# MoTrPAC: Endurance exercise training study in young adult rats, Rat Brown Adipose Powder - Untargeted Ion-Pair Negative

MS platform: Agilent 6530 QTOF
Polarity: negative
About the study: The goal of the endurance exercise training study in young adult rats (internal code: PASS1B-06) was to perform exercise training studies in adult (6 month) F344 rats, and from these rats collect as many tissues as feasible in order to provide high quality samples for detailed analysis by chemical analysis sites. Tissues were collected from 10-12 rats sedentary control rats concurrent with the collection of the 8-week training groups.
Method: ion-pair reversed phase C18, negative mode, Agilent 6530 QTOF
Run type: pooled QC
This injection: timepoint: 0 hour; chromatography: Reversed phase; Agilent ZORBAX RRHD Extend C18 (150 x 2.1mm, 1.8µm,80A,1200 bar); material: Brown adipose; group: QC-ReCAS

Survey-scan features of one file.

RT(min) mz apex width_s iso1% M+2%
12.03 474.842 3.9e3 8 - -
12.03 644.797 3.4e3 15 - -
12.03 243.899 3.2e3 14 - -
12.03 380.941 3.1e3 7 - -
12.03 808.029 3.1e3 12 24 -
12.03 389.865 2.9e3 8 - -
12.03 538.999 2.9e3 8 - -
12.03 541.972 2.4e3 8 - -
12.03 644.091 2.4e3 19 29 -
12.03 501.959 1.9e3 8 - -
12.04 310.904 6.7e3 16 - -
12.04 729.775 3.3e3 14 - -
12.04 723.050 1.8e3 14 31 -
12.06 234.975 2.6e3 15 - -
12.06 899.730 2.4e3 16 - -
12.08 480.860 4.7e3 29 - -
12.08 559.113 2.1e3 18 - -
12.13 432.272 6.3e3 8 29 -
12.13 1154.661 1.8e3 18 - -
12.16 820.770 3.8e3 25 - -
12.18 565.838 5.1e3 33 - -
12.18 735.792 4.3e3 54 - -
12.19 650.815 4.9e3 33 - -
12.27 389.241 5.1e3 9 24 -
12.27 119.036 2.3e3 6 - -
12.27 424.050 2.1e3 8 - -
12.29 430.330 4.8e3 6 23 -
12.29 990.724 3.1e3 23 - -
12.29 427.355 2.5e3 6 - -
12.29 381.014 2.2e3 24 - -
12.31 262.977 2.2e3 7 - -
12.31 380.282 1.8e3 7 - -
12.32 242.177 1.9e3 5 - -
12.34 1160.679 2.3e3 22 - -
12.37 210.150 5.7e3 5 - -
12.37 311.123 2.6e3 4 - -
12.37 343.260 2.5e3 10 - -
12.37 1075.702 2.5e3 56 - -
12.37 410.052 1.8e3 6 - -
12.39 408.055 3.6e3 7 - -
12.39 299.006 1.8e3 14 - -
12.46 1009.102 3.4e3 7 - -
12.46 1003.085 2.3e3 6 - -
12.46 417.011 2.1e3 14 - -
12.46 535.019 1.8e3 10 - -
12.47 924.125 3.7e3 7 30 -
12.47 748.153 3.1e3 6 - -
12.47 1094.080 3.0e3 7 - -
12.47 839.147 2.5e3 7 - -
12.47 1179.058 2.2e3 9 - -
12.47 505.026 1.9e3 6 - -
12.47 531.016 1.9e3 17 - -
12.49 405.228 1.9e3 4 - -
12.51 497.020 1.9e3 6 - -
12.52 575.025 2.1e3 17 - -
12.54 519.020 1.8e3 9 - -
12.54 429.021 1.8e3 15 - -
12.56 477.031 2.2e3 26 - -
12.57 441.012 2.1e3 16 - -
12.57 514.283 1.9e3 6 - -
12.59 294.986 2.5e3 5 - -
12.59 543.030 2.2e3 8 - -
12.59 493.021 2.0e3 19 - -
12.59 569.037 1.9e3 14 - -
12.61 533.029 1.9e3 7 - -
12.61 601.026 1.9e3 15 - -
12.62 541.042 2.5e3 6 36 -
12.62 543.022 2.4e3 18 - -
12.62 557.030 2.3e3 16 - -
12.62 499.010 2.0e3 14 - -
12.64 387.022 2.4e3 23 - -
12.64 451.024 2.0e3 10 - -
12.64 509.032 2.0e3 20 - -
12.64 491.030 1.9e3 10 - -
12.64 341.004 1.8e3 28 - -
12.66 512.269 5.1e3 6 38 -
12.66 559.036 3.1e3 16 - -
12.66 495.026 3.0e3 33 - -
12.66 597.248 1.8e3 6 - -
12.67 454.050 2.9e3 7 - -
12.67 573.030 2.4e3 9 - -
12.67 484.375 2.1e3 8 37 -
12.67 553.036 2.1e3 8 - -
12.67 477.025 2.0e3 9 - -
12.67 645.031 2.0e3 11 53 -
12.67 419.021 1.9e3 9 - -
12.67 431.020 1.9e3 28 - -
12.69 653.035 1.9e3 10 - -
12.69 667.042 1.9e3 11 - -
12.71 583.023 2.2e3 12 - -
12.71 551.031 2.2e3 7 - -
12.72 525.282 3.8e3 5 42 -
12.72 549.017 2.9e3 18 39 -
12.72 517.018 2.4e3 13 - -
12.72 569.027 2.3e3 21 - -
12.72 623.032 1.9e3 14 - -
12.74 501.022 2.1e3 18 - -
12.76 465.019 2.3e3 8 - -
12.76 373.010 2.1e3 49 - -
12.76 392.186 2.1e3 5 - -
12.76 415.018 1.9e3 11 - -
12.76 647.034 1.9e3 15 - -
12.77 589.029 3.0e3 22 46 -
12.77 473.020 2.7e3 19 - -
12.77 330.194 1.8e3 5 - -
12.79 595.026 3.9e3 18 - -
12.79 329.191 3.7e3 5 - -
12.79 529.024 2.5e3 13 - -
12.79 616.292 2.5e3 7 49 -
12.81 479.021 2.6e3 30 - -
12.81 585.036 2.1e3 5 - -
12.82 527.027 3.4e3 24 - -
12.82 619.029 2.5e3 9 - -
12.82 701.037 1.8e3 6 - -
12.84 431.018 2.1e3 21 - -
12.84 445.020 2.0e3 18 - -
12.86 553.035 3.2e3 8 - -
12.86 405.015 2.9e3 42 - -
12.86 639.038 2.9e3 11 40 -
12.86 659.040 2.4e3 22 - -
12.86 457.024 2.1e3 6 - -
12.86 417.017 2.1e3 19 - -
12.87 513.023 3.2e3 34 - -
12.87 425.338 2.4e3 6 - -
12.87 431.288 2.4e3 7 - -
12.87 516.021 2.0e3 13 - -
12.87 741.045 1.8e3 12 - -
12.87 351.006 1.8e3 18 - -
12.89 491.021 2.8e3 17 35 -
12.89 550.022 2.2e3 12 - -
12.89 717.032 2.1e3 15 - -
12.89 419.015 1.8e3 16 - -
12.91 573.036 3.4e3 16 - -
12.91 401.339 2.8e3 5 - -
12.91 619.039 2.7e3 6 60 -
12.91 713.042 2.0e3 14 - -
12.91 358.998 1.8e3 17 - -
12.92 673.035 2.8e3 12 - -
12.92 400.245 1.8e3 7 - -
12.94 469.027 4.1e3 27 - -
12.94 453.014 3.1e3 29 - -
12.94 387.017 2.1e3 12 - -
12.96 515.026 3.9e3 22 42 -
12.96 615.031 3.1e3 8 - -
12.96 483.021 3.1e3 16 - -
12.96 539.031 3.0e3 26 - -
12.96 713.033 2.3e3 11 - -
12.96 552.029 2.2e3 19 - -
12.96 435.017 1.9e3 7 - -
12.96 371.010 1.8e3 19 - -
12.97 499.020 4.1e3 57 - -
12.97 521.029 3.4e3 15 - -
12.97 481.022 3.3e3 9 - -
12.97 489.023 2.5e3 10 - -
12.97 721.034 2.2e3 14 - -
12.97 719.040 2.1e3 13 - -
12.97 342.998 1.8e3 23 - -
12.99 423.010 3.3e3 31 - -
12.99 437.012 2.5e3 10 - -
12.99 600.023 2.0e3 8 - -
12.99 610.031 2.0e3 9 - -
13.01 577.033 4.6e3 37 49 -
13.01 527.024 4.1e3 28 - -
13.01 469.021 3.9e3 23 - -
13.01 673.045 3.4e3 19 - -
13.01 625.031 3.1e3 22 - -
13.01 477.023 2.9e3 18 - -
13.01 421.006 2.8e3 9 - -
13.01 363.004 2.2e3 32 - -
13.01 443.020 2.2e3 5 - -
13.01 555.353 2.1e3 5 - -
13.01 1108.096 1.8e3 5 - -
13.02 558.328 6.2e3 6 - -
13.02 428.277 4.6e3 7 - -
13.02 587.035 3.6e3 21 - -
13.02 441.006 3.4e3 27 - -
13.02 535.026 3.1e3 22 - -
13.02 938.140 2.3e3 7 - -
13.02 514.033 2.0e3 14 - -
13.02 1023.118 1.8e3 5 - -
13.04 557.031 3.6e3 27 - -
13.04 701.048 2.7e3 16 - -
13.04 735.045 2.3e3 7 - -
13.04 409.005 2.3e3 23 - -
13.04 777.055 2.3e3 24 - -
13.04 666.036 1.9e3 18 - -
13.04 502.031 1.9e3 16 - -
13.04 566.035 1.8e3 5 - -
13.06 563.025 5.0e3 62 - -
13.06 613.026 4.2e3 31 - -
13.06 637.040 3.5e3 20 - -
13.06 632.033 2.9e3 29 - -
13.06 560.030 2.2e3 11 - -
13.06 470.261 2.2e3 15 - -
13.06 634.046 2.1e3 14 - -
13.07 473.010 5.2e3 53 - -
13.07 591.035 4.0e3 31 41 -
13.07 541.030 3.7e3 27 57 -
13.07 401.339 3.7e3 6 - -
13.07 509.025 3.3e3 24 - -
